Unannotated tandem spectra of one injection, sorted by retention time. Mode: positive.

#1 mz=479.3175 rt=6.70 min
Big peaks [above 50% of base peak]: 221.1247; 384.7432; 395.2212; 395.7291; 446.2740; 446.3076; 476.2844; 476.7840
Mid-size peaks [10-50%]: 177.1109; 183.1391; 212.1385; 242.1088; 295.2045; 340.2056; 373.2059; 417.1954; 432.2554; 458.0894; 475.7199; 476.2366; 476.8448; 477.2802

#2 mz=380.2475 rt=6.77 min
Big peaks [above 50% of base peak]: 380.2456
Mid-size peaks [10-50%]: 102.0907; 110.1315; 195.1365; 196.0828; 199.1266; 211.1685; 215.0849; 226.0197; 229.9924; 262.0750; 302.1659; 314.9919; 319.9634; 321.8922; 341.1754; 361.1935; 363.2463; 369.2526; 371.6620; 377.7374; 378.2264

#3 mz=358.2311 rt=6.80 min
Big peaks [above 50% of base peak]: 299.2633; 356.2838; 358.2298
Mid-size peaks [10-50%]: 119.0865; 139.0610; 159.0663; 221.1275; 245.0781; 259.1064; 284.9749; 285.9231; 313.2035; 316.1514; 321.3424; 338.3476; 339.2554; 339.3397; 355.4182; 355.7249; 356.1932; 356.3869; 356.7120

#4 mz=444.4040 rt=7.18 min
Big peaks [above 50% of base peak]: 444.4005
Mid-size peaks [10-50%]: 311.2927
Small peaks [below 10%]: 169.0524; 172.1144; 240.1125; 273.2653; 311.7050; 312.2978; 313.2968; 315.0767; 325.2752; 350.3340; 353.9866; 355.2946; 395.2484; 398.6782; 405.2082; 422.6969; 425.2581; 437.2514; 442.2924; 442.3934

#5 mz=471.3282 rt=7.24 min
Big peaks [above 50% of base peak]: 471.3295
Mid-size peaks [10-50%]: 279.2192; 304.1515; 312.2922; 341.3005; 367.1828; 373.2560; 392.1684; 411.3302; 425.2254; 433.1828; 433.3568; 435.3353; 468.4337; 469.4366; 469.4899
Small peaks [below 10%]: 205.1961; 287.1293; 366.8168; 421.7157; 426.6589; 451.3376

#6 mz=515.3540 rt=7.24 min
Big peaks [above 50% of base peak]: 515.3534
Mid-size peaks [10-50%]: 141.1080; 191.1730; 192.0987; 217.1887; 243.1443; 301.8824; 337.1804; 341.3060; 343.2740; 355.2910; 384.9463; 389.9763; 392.3694; 411.1929; 421.3275; 429.2032; 457.2848; 469.7530; 472.4744; 476.2063; 512.2860

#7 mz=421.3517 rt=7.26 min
Big peaks [above 50% of base peak]: 421.3539
Mid-size peaks [10-50%]: 133.0882; 134.0934; 177.1135; 181.1863; 183.2144; 227.8605; 229.1752; 239.1497; 239.1555; 240.1464; 256.2473; 271.2556; 296.1969; 315.2922; 355.2721; 365.0769; 377.3272; 379.3168; 398.2214; 419.2402; 419.2855

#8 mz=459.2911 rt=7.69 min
Big peaks [above 50% of base peak]: 457.3480; 459.2914
Mid-size peaks [10-50%]: 210.1195; 283.2663; 339.3230; 448.8170; 454.8324; 457.2824; 457.4464; 457.7832
Small peaks [below 10%]: 109.1001; 137.1387; 186.9861; 227.1821; 279.2657; 299.3048; 300.2938; 383.3158; 403.3291; 409.1454; 456.2171; 457.1443

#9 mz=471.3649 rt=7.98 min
Big peaks [above 50% of base peak]: 471.3658
Small peaks [below 10%]: 111.0419; 133.0813; 144.0761; 166.0873; 177.1082; 183.0987; 195.8210; 231.8311; 255.2136; 312.3098; 347.1825; 351.1952; 352.8235; 385.2704; 404.1729; 405.1938; 420.9477; 425.3157; 430.9572; 469.3502; 469.3845

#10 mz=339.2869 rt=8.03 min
Big peaks [above 50% of base peak]: 339.2901
Mid-size peaks [10-50%]: 328.2033; 337.1142
Small peaks [below 10%]: 119.0128; 219.1523; 235.2374; 273.1898; 294.3163; 296.8928; 303.2944; 321.2036; 321.2642; 321.3891; 321.6674; 321.7781; 321.8816

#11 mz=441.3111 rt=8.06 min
Big peaks [above 50% of base peak]: 171.0873; 221.1425; 293.2519; 323.2219; 329.1948; 330.1860; 431.7632
Mid-size peaks [10-50%]: 173.1368; 199.1279; 210.1143; 229.0853; 231.0802; 240.0231; 257.1817; 313.3235; 344.2370; 365.1150; 428.4695; 430.3129; 431.8335; 439.2722; 439.3439

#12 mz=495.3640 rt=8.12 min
Big peaks [above 50% of base peak]: 495.3633
Mid-size peaks [10-50%]: 493.3440
Small peaks [below 10%]: 119.0281; 135.0010; 138.9251; 141.9296; 179.1856; 215.1289; 239.1177; 297.1296; 415.1982; 440.3243; 445.2988; 455.1207; 457.1298; 461.7817; 463.6696; 463.7811; 492.3139; 493.2748; 493.7893; 493.8179

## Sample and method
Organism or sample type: Homo sapiens
MS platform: maXis
Preparation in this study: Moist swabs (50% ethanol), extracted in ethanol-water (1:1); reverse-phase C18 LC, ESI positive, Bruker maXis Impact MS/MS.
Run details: method: electrospray ionization (positive), C18 reverse phase, maXis Impact; extract: ethanol-water (1:1); material: skin swab; clinical group: healthy
Study: 3D molecular analysis of skin surface -man -Woman. MS/MS Data
